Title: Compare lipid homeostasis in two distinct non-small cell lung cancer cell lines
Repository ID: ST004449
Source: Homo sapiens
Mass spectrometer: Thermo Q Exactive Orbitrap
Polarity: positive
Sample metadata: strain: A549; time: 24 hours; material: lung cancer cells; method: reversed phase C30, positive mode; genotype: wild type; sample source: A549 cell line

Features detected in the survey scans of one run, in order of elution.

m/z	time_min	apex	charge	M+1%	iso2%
799.738	30.44	2.1e5	-	-	-
762.702	30.47	1.2e6	-	-	-
788.723	30.47	2.8e5	-	-	-
613.566	30.47	2.2e5	-	-	-
1008.962	30.47	2.1e5	-	-	-
720.609	30.47	2.0e5	-	-	-
1312.193	30.48	2.2e5	-	-	-
387.216	30.49	5.3e5	-	-	-
462.306	30.49	4.9e5	-	-	-
697.587	30.49	2.5e5	-	-	-
577.949	30.49	2.4e5	-	-	-
815.736	30.49	2.2e5	-	-	-
587.551	30.51	3.7e5	-	-	-
802.703	30.51	3.0e5	-	-	-
1014.947	30.51	2.1e5	-	-	-
490.384	30.52	2.4e5	-	-	-
1311.189	30.54	2.6e5	-	-	-
672.526	30.55	4.9e5	-	-	-
450.358	30.55	4.0e5	-	-	-
606.468	30.55	3.7e5	-	-	-
254.081	30.55	3.4e5	-	-	-
716.637	30.55	2.2e5	-	-	-
593.569	30.55	2.1e5	-	-	-
720.512	30.55	2.1e5	-	-	-
408.310	30.55	2.0e5	-	-	-
297.242	30.56	2.6e5	-	-	-
815.779	30.56	2.5e5	-	-	-
696.648	30.56	2.5e5	-	-	-
467.262	30.56	2.1e5	-	-	-
798.728	30.56	2.1e5	-	-	-
231.093	30.58	1.0e6	-	-	-
730.570	30.58	3.6e5	-	-	-
640.585	30.59	8.4e5	-	-	-
673.530	30.59	2.2e5	-	-	-
998.923	30.61	2.1e5	-	-	-
763.705	30.62	2.1e5	-	-	-
789.727	30.64	2.1e5	-	-	-
743.720	30.64	2.0e5	-	-	-
279.093	30.66	6.1e5	-	-	-
565.537	30.66	2.6e5	-	-	-
452.243	30.66	2.5e5	-	-	-
736.543	30.66	2.1e5	-	-	-
556.442	30.68	3.8e5	-	-	-
1041.928	30.68	2.4e5	-	-	-
695.694	30.68	2.0e5	-	-	-
645.629	30.69	6.1e5	-	-	-
440.357	30.71	2.1e5	-	-	-
554.348	30.71	2.1e5	-	-	-
577.949	30.73	2.5e5	-	-	-
770.717	30.73	2.1e5	-	-	-
609.593	30.73	2.0e5	-	-	-
259.154	30.76	1.1e6	1	17	-
776.685	30.76	2.2e5	-	-	-
421.201	30.78	4.5e5	1	38	-
679.670	30.78	3.0e5	-	-	-
709.613	30.78	2.6e5	-	-	-
664.510	30.78	2.5e5	-	-	-
643.578	30.78	2.3e5	-	-	-
424.212	30.78	2.2e5	-	-	-
694.496	30.78	2.2e5	-	-	-
1311.190	30.78	2.2e5	-	-	-
697.588	30.78	2.1e5	-	-	-
490.384	30.79	2.6e5	-	-	-
433.343	30.79	2.3e5	-	-	-
732.547	30.79	2.2e5	-	-	-
232.096	30.79	2.1e5	-	-	-
695.644	30.83	3.5e5	-	-	-
211.031	30.85	5.8e5	-	-	-
801.726	30.86	3.4e5	-	-	-
791.735	30.86	3.0e5	-	-	-
772.693	30.86	2.7e5	-	-	-
720.511	30.86	2.6e5	-	-	-
674.591	30.86	2.4e5	-	-	-
786.709	30.86	2.2e5	-	-	-
439.211	30.86	2.0e5	-	-	-
673.530	30.88	2.6e5	-	-	-
919.880	30.88	2.6e5	-	-	-
905.698	30.88	2.5e5	-	-	-
331.216	30.88	2.4e5	-	-	-
502.322	30.88	2.3e5	-	-	-
651.667	30.89	2.6e5	-	-	-
716.637	30.90	2.5e5	-	-	-
722.527	30.90	2.5e5	-	-	-
327.078	30.90	2.4e5	-	-	-
763.704	30.90	2.4e5	-	-	-
897.655	30.90	2.3e5	-	-	-
723.532	30.90	2.1e5	-	-	-
497.438	30.90	2.0e5	-	-	-
404.236	30.93	5.8e5	-	-	-
427.209	30.93	2.4e5	-	-	-
613.567	30.93	2.1e5	-	-	-
283.175	30.93	2.0e5	-	-	-
401.324	30.95	3.4e5	-	-	-
437.345	30.95	2.4e5	-	-	-
802.703	30.95	2.2e5	-	-	-
553.500	30.95	2.1e5	-	-	-
646.633	30.96	4.5e5	-	-	-
996.914	30.96	2.7e5	-	-	-
724.730	30.96	2.4e5	-	-	-
519.907	30.96	2.4e5	-	-	-
